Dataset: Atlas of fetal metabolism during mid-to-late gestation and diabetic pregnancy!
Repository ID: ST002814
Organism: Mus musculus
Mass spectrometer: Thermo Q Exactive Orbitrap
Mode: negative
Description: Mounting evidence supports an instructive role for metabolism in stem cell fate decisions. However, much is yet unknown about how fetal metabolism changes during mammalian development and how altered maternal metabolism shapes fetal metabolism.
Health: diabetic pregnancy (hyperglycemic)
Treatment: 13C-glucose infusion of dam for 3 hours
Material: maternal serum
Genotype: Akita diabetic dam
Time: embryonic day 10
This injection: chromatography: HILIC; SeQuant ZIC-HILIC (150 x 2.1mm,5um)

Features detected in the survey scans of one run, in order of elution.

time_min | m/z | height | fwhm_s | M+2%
4.97 | 308.056 | 1.7e4 | 25 | -
4.97 | 170.044 | 1.7e4 | 19 | -
4.97 | 230.985 | 1.6e4 | 38 | -
4.97 | 169.060 | 1.3e4 | 19 | -
5.03 | 235.952 | 4.2e5 | 28 | -
5.03 | 144.028 | 3.8e5 | 19 | 7
5.03 | 126.018 | 1.6e5 | 19 | -
5.03 | 317.099 | 1.4e5 | 22 | -
5.03 | 288.059 | 1.2e5 | 19 | -
5.03 | 278.123 | 1.2e5 | 31 | 22
5.03 | 374.114 | 5.8e4 | 12 | -
5.03 | 269.040 | 4.1e4 | 15 | -
5.03 | 284.143 | 4.0e4 | 28 | -
5.03 | 313.929 | 3.8e4 | 25 | -
5.03 | 100.039 | 3.8e4 | 28 | -
5.03 | 406.196 | 3.5e4 | 22 | -
5.03 | 148.036 | 3.4e4 | 12 | -
5.03 | 267.072 | 3.3e4 | 31 | -
5.03 | 209.040 | 3.2e4 | 15 | -
5.03 | 275.008 | 3.1e4 | 25 | -
5.03 | 218.044 | 2.9e4 | 22 | -
5.03 | 231.022 | 2.7e4 | 15 | -
5.03 | 328.973 | 2.1e4 | 15 | -
5.08 | 225.063 | 4.4e5 | 19 | -
5.08 | 414.168 | 3.2e5 | 16 | -
5.08 | 320.160 | 3.1e5 | 15 | -
5.08 | 429.152 | 2.2e5 | 16 | -
5.08 | 183.027 | 1.2e5 | 31 | -
5.08 | 377.046 | 8.6e4 | 12 | -
5.08 | 203.066 | 8.1e4 | 19 | -
5.08 | 524.249 | 8.0e4 | 12 | -
5.08 | 203.157 | 7.2e4 | 22 | -
5.08 | 265.056 | 6.9e4 | 19 | -
5.08 | 216.098 | 6.2e4 | 22 | -
5.08 | 241.037 | 5.9e4 | 19 | -
5.08 | 266.062 | 5.7e4 | 15 | -
5.08 | 203.089 | 5.1e4 | 19 | -
5.08 | 134.026 | 3.9e4 | 15 | -
5.08 | 436.150 | 3.4e4 | 15 | -
5.08 | 140.985 | 3.2e4 | 28 | -
5.08 | 392.124 | 3.2e4 | 12 | -
5.08 | 495.117 | 3.1e4 | 15 | -
5.08 | 170.081 | 1.8e4 | 25 | -
5.13 | 189.039 | 4.5e5 | 19 | -
5.13 | 187.040 | 3.7e5 | 16 | -
5.13 | 254.014 | 1.7e5 | 15 | -
5.13 | 407.170 | 1.5e5 | 16 | -
5.13 | 284.061 | 1.4e5 | 16 | -
5.13 | 190.050 | 1.3e5 | 22 | -
5.13 | 298.955 | 1.2e5 | 15 | -
5.13 | 115.002 | 7.8e4 | 31 | -
5.13 | 116.049 | 6.4e4 | 22 | -
5.13 | 283.077 | 6.0e4 | 16 | -
5.13 | 145.060 | 5.6e4 | 25 | -
5.13 | 204.078 | 4.3e4 | 22 | -
5.13 | 142.064 | 3.7e4 | 28 | -
5.13 | 372.969 | 3.5e4 | 15 | -
5.13 | 182.974 | 3.4e4 | 161 | -
5.13 | 230.102 | 3.3e4 | 19 | -
5.13 | 176.001 | 2.9e4 | 19 | -
5.13 | 305.068 | 2.6e4 | 12 | -
5.13 | 114.956 | 1.8e4 | 136 | -
5.18 | 222.068 | 5.8e5 | 25 | -
5.18 | 223.072 | 4.1e5 | 25 | -
5.18 | 224.075 | 3.8e5 | 25 | -
5.18 | 227.085 | 2.9e5 | 25 | -
5.18 | 425.108 | 2.5e5 | 16 | -
5.18 | 225.079 | 1.1e5 | 25 | -
5.18 | 344.073 | 1.0e5 | 16 | -
5.18 | 387.116 | 9.9e4 | 10 | -
5.18 | 226.082 | 9.0e4 | 22 | -
5.18 | 450.978 | 6.7e4 | 13 | -
5.18 | 284.014 | 6.7e4 | 12 | -
5.18 | 203.071 | 5.9e4 | 22 | -
5.18 | 406.089 | 5.9e4 | 10 | -
5.18 | 443.091 | 3.9e4 | 13 | -
5.18 | 142.990 | 3.7e4 | 16 | -
5.18 | 116.927 | 2.9e4 | 25 | -
5.18 | 193.034 | 2.8e4 | 25 | -
5.18 | 137.023 | 2.7e4 | 43 | -
5.18 | 318.995 | 2.3e4 | 16 | -
5.18 | 135.028 | 1.8e4 | 22 | -
5.18 | 112.039 | 1.6e4 | 44 | -
5.23 | 126.903 | 4.9e5 | 19 | -
5.23 | 421.110 | 4.0e5 | 16 | 26
5.23 | 199.064 | 3.3e5 | 25 | -
5.23 | 389.084 | 2.0e5 | 16 | -
5.23 | 80.973 | 1.4e5 | 10 | -
5.23 | 136.039 | 1.2e5 | 25 | -
5.23 | 182.954 | 9.5e4 | 75 | -
5.23 | 424.120 | 9.2e4 | 16 | -
5.23 | 427.129 | 5.7e4 | 16 | -
5.23 | 365.133 | 4.0e4 | 22 | -
5.23 | 132.101 | 4.0e4 | 25 | -
5.23 | 437.167 | 3.9e4 | 47 | -
5.23 | 346.089 | 3.5e4 | 13 | -
5.23 | 318.930 | 3.4e4 | 22 | -
5.23 | 125.989 | 3.2e4 | 25 | -
5.29 | 199.113 | 3.4e5 | 22 | -
5.29 | 259.129 | 1.5e5 | 34 | -
5.29 | 347.017 | 1.2e5 | 19 | -
5.29 | 187.059 | 1.1e5 | 31 | -
5.29 | 199.057 | 9.9e4 | 15 | -
5.29 | 249.006 | 9.1e4 | 25 | -
5.29 | 102.018 | 8.5e4 | 31 | -
5.29 | 157.060 | 8.4e4 | 28 | -
5.29 | 199.096 | 7.6e4 | 53 | -
5.29 | 297.013 | 6.2e4 | 37 | -
5.29 | 326.948 | 4.5e4 | 15 | -
5.29 | 602.195 | 4.5e4 | 15 | -
5.29 | 167.033 | 4.2e4 | 19 | -
5.29 | 336.077 | 4.1e4 | 28 | -
5.29 | 203.114 | 3.8e4 | 19 | -
5.29 | 182.928 | 3.7e4 | 75 | -
5.29 | 536.125 | 3.3e4 | 15 | -
5.29 | 154.049 | 2.9e4 | 31 | -
5.29 | 182.948 | 2.6e4 | 40 | -
5.29 | 137.026 | 2.3e4 | 228 | -
5.29 | 210.079 | 2.3e4 | 120 | -
5.29 | 85.003 | 1.5e4 | 22 | -
5.29 | 180.032 | 1.5e4 | 15 | -
5.34 | 410.123 | 4.5e5 | 40 | -
5.34 | 199.016 | 1.2e5 | 31 | -
5.34 | 182.991 | 1.2e5 | 31 | -
5.34 | 437.036 | 1.1e5 | 31 | -
5.34 | 182.971 | 9.3e4 | 286 | -
5.34 | 547.060 | 8.9e4 | 22 | -
5.34 | 137.034 | 8.3e4 | 25 | -
5.34 | 403.012 | 8.0e4 | 22 | -
5.34 | 293.113 | 7.7e4 | 25 | -
5.34 | 122.974 | 5.4e4 | 72 | -
5.34 | 184.988 | 4.2e4 | 78 | -
5.34 | 121.049 | 4.0e4 | 22 | -
5.34 | 510.148 | 3.8e4 | 25 | -
5.34 | 125.006 | 3.8e4 | 19 | -
5.34 | 125.026 | 3.6e4 | 22 | -
5.34 | 222.021 | 3.3e4 | 40 | -
5.34 | 387.105 | 2.6e4 | 12 | -
5.34 | 400.172 | 2.2e4 | 16 | -
5.34 | 569.161 | 2.1e4 | 62 | -
5.34 | 127.038 | 1.8e4 | 16 | -
5.39 | 303.010 | 3.8e5 | 40 | -
5.39 | 477.057 | 3.6e5 | 22 | -
5.39 | 503.054 | 2.7e5 | 25 | -
5.39 | 389.047 | 2.6e5 | 34 | -
5.39 | 607.110 | 2.6e5 | 19 | -
5.39 | 610.167 | 2.6e5 | 25 | -
5.39 | 80.973 | 2.6e5 | 19 | -
5.39 | 406.070 | 2.4e5 | 25 | -
5.39 | 599.125 | 2.3e5 | 16 | -
5.39 | 821.151 | 1.5e5 | 19 | -
5.39 | 182.937 | 1.3e5 | 110 | -
5.39 | 637.080 | 1.1e5 | 19 | -
5.39 | 78.957 | 1.0e5 | 25 | -
5.39 | 298.962 | 1.0e5 | 25 | -
5.39 | 425.077 | 9.6e4 | 22 | -
5.39 | 99.771 | 8.2e4 | 22 | -
5.39 | 182.969 | 7.6e4 | 113 | -
5.39 | 606.114 | 6.2e4 | 19 | -
5.39 | 810.212 | 5.9e4 | 16 | -
5.39 | 277.014 | 3.9e4 | 43 | -
5.39 | 184.932 | 3.8e4 | 28 | -
5.39 | 373.052 | 3.8e4 | 34 | -
5.39 | 837.123 | 3.4e4 | 12 | -
5.39 | 497.057 | 3.2e4 | 19 | -
5.39 | 851.118 | 3.1e4 | 19 | -
5.39 | 510.043 | 2.8e4 | 25 | -
5.39 | 628.095 | 2.8e4 | 22 | -
5.39 | 164.953 | 2.6e4 | 126 | -
5.39 | 400.070 | 2.3e4 | 22 | -
5.39 | 424.081 | 2.1e4 | 19 | -
5.39 | 200.001 | 2.0e4 | 76 | -
5.44 | 199.045 | 4.7e5 | 28 | -
5.44 | 198.960 | 4.4e5 | 22 | -
5.44 | 75.007 | 3.4e5 | 34 | -
5.44 | 199.024 | 2.1e5 | 28 | -
5.44 | 225.033 | 1.8e5 | 31 | -
5.44 | 317.017 | 1.8e5 | 25 | -
5.44 | 242.077 | 1.8e5 | 25 | -
5.44 | 199.021 | 1.4e5 | 22 | -
5.44 | 399.288 | 1.4e5 | 25 | -
5.44 | 199.054 | 1.4e5 | 28 | -
5.44 | 643.089 | 1.3e5 | 31 | -
5.44 | 629.093 | 1.2e5 | 25 | -
5.44 | 203.029 | 1.1e5 | 22 | -
5.44 | 459.047 | 1.0e5 | 22 | -
5.44 | 843.133 | 8.8e4 | 25 | -
5.44 | 832.194 | 8.0e4 | 22 | -
5.44 | 829.137 | 7.1e4 | 22 | -
5.44 | 224.036 | 5.6e4 | 31 | -
5.44 | 99.007 | 5.2e4 | 15 | -
5.44 | 254.570 | 4.0e4 | 19 | -
5.44 | 96.007 | 3.9e4 | 267 | -
5.44 | 376.066 | 3.7e4 | 22 | -
5.44 | 202.531 | 3.6e4 | 15 | -
5.44 | 716.204 | 3.1e4 | 22 | -
5.44 | 315.001 | 3.1e4 | 19 | -
5.44 | 371.090 | 2.7e4 | 19 | -
5.44 | 859.106 | 2.5e4 | 19 | -
5.44 | 865.113 | 2.3e4 | 19 | -
